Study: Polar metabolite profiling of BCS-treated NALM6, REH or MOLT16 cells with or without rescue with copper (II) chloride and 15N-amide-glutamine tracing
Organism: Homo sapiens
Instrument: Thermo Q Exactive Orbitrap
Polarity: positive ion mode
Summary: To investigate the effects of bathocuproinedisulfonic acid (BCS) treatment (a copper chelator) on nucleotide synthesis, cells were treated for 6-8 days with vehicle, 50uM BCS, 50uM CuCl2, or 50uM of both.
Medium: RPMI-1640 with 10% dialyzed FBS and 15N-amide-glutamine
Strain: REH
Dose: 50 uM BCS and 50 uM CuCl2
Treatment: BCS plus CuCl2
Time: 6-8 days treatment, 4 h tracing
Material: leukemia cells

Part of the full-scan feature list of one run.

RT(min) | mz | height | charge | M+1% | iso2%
5.23 | 190.071 | 8.6e4 | - | - | -
5.23 | 102.091 | 7.6e4 | - | - | -
5.23 | 229.199 | 7.0e4 | - | - | -
5.26 | 129.066 | 8.4e5 | - | - | -
5.26 | 89.995 | 3.4e5 | - | - | -
5.26 | 90.547 | 1.3e5 | - | - | -
5.26 | 269.058 | 1.1e5 | - | - | -
5.26 | 225.087 | 1.1e5 | - | - | -
5.26 | 200.056 | 9.0e4 | - | - | -
5.26 | 72.044 | 7.9e4 | - | - | -
5.31 | 413.787 | 1.8e5 | - | - | -
5.31 | 160.061 | 8.6e4 | - | - | -
5.31 | 256.092 | 8.4e4 | - | - | -
5.31 | 172.142 | 6.8e4 | - | - | -
5.33 | 425.029 | 9.0e4 | - | - | -
5.35 | 396.978 | 1.9e5 | - | - | -
5.35 | 256.039 | 7.2e4 | - | - | -
5.35 | 185.056 | 7.1e4 | - | - | -
5.38 | 481.048 | 3.4e5 | - | - | -
5.38 | 175.090 | 7.8e4 | - | - | -
5.40 | 393.288 | 6.8e4 | - | - | -
5.43 | 90.547 | 2.8e5 | - | - | -
5.43 | 380.963 | 1.7e5 | - | - | -
5.43 | 413.775 | 1.5e5 | - | - | -
5.43 | 415.037 | 1.4e5 | - | - | -
5.43 | 338.341 | 7.3e4 | - | - | -
5.45 | 450.932 | 5.6e5 | - | - | -
5.45 | 130.159 | 4.6e5 | - | - | -
5.45 | 87.092 | 4.4e5 | - | - | -
5.45 | 111.092 | 4.4e5 | - | - | -
5.45 | 73.076 | 4.3e5 | - | - | -
5.45 | 153.114 | 3.2e5 | - | - | -
5.45 | 128.118 | 2.6e5 | - | - | -
5.45 | 247.092 | 2.0e5 | - | - | -
5.45 | 145.097 | 1.6e5 | - | - | -
5.45 | 581.009 | 1.6e5 | - | - | -
5.45 | 422.010 | 1.3e5 | - | - | -
5.45 | 321.064 | 8.8e4 | - | - | -
5.47 | 222.097 | 6.6e5 | - | - | -
5.47 | 336.022 | 6.2e5 | - | - | -
5.47 | 97.076 | 5.3e5 | - | - | -
5.47 | 452.021 | 3.8e5 | - | - | -
5.47 | 257.039 | 3.8e5 | - | - | -
5.47 | 479.032 | 3.4e5 | - | - | -
5.47 | 294.053 | 3.4e5 | - | - | -
5.47 | 791.962 | 3.2e5 | - | - | -
5.47 | 221.113 | 2.0e5 | - | - | -
5.47 | 636.997 | 1.7e5 | - | - | -
5.47 | 257.022 | 1.7e5 | - | - | -
5.47 | 518.044 | 1.6e5 | - | - | -
5.47 | 401.984 | 1.5e5 | - | - | -
5.47 | 449.020 | 1.4e5 | - | - | -
5.47 | 308.069 | 1.1e5 | - | - | -
5.47 | 326.090 | 1.1e5 | - | - | -
5.47 | 241.022 | 1.0e5 | - | - | -
5.47 | 471.027 | 8.1e4 | - | - | -
5.47 | 334.059 | 7.0e4 | - | - | -
5.50 | 163.072 | 9.8e4 | - | - | -
5.50 | 178.098 | 9.3e4 | - | - | -
5.50 | 198.186 | 8.2e4 | - | - | -
5.50 | 167.154 | 8.2e4 | - | - | -
5.52 | 90.108 | 4.4e5 | - | - | -
5.52 | 528.075 | 3.2e5 | - | - | -
5.52 | 414.230 | 2.4e5 | - | - | -
5.52 | 103.500 | 2.0e5 | - | - | -
5.52 | 188.056 | 1.6e5 | - | - | -
5.52 | 436.932 | 1.3e5 | - | - | -
5.52 | 309.226 | 7.0e4 | - | - | -
5.55 | 365.996 | 7.9e5 | - | - | -
5.55 | 380.983 | 5.2e5 | 1 | 31 | -
5.55 | 406.015 | 4.2e5 | - | - | -
5.55 | 362.973 | 3.9e5 | - | - | -
5.55 | 398.009 | 3.0e5 | - | - | -
5.55 | 153.042 | 2.7e5 | - | - | -
5.55 | 366.984 | 1.8e5 | - | - | -
5.55 | 628.992 | 1.7e5 | - | - | -
5.55 | 429.015 | 1.6e5 | - | - | -
5.55 | 566.994 | 1.5e5 | - | - | -
5.55 | 302.988 | 1.4e5 | - | - | -
5.55 | 346.977 | 1.3e5 | - | - | -
5.55 | 382.015 | 1.3e5 | - | - | -
5.55 | 379.999 | 1.2e5 | - | - | -
5.55 | 122.006 | 1.1e5 | - | - | -
5.55 | 320.998 | 9.5e4 | - | - | -
5.55 | 778.967 | 8.6e4 | - | - | -
5.55 | 760.955 | 7.9e4 | - | - | -
5.55 | 395.970 | 7.5e4 | - | - | -
5.57 | 287.015 | 1.8e5 | - | - | -
5.57 | 200.184 | 1.2e5 | - | - | -
5.57 | 297.064 | 9.5e4 | - | - | -
5.60 | 414.034 | 7.2e5 | - | - | -
5.60 | 89.995 | 3.9e5 | - | - | -
5.60 | 414.042 | 3.0e5 | - | - | -
5.60 | 413.781 | 2.2e5 | - | - | -
5.60 | 810.036 | 2.1e5 | - | - | -
5.60 | 814.970 | 1.9e5 | - | - | -
5.60 | 417.996 | 1.9e5 | - | - | -
5.60 | 90.219 | 1.3e5 | - | - | -
5.60 | 128.107 | 7.7e4 | - | - | -
5.62 | 350.985 | 1.2e5 | - | - | -
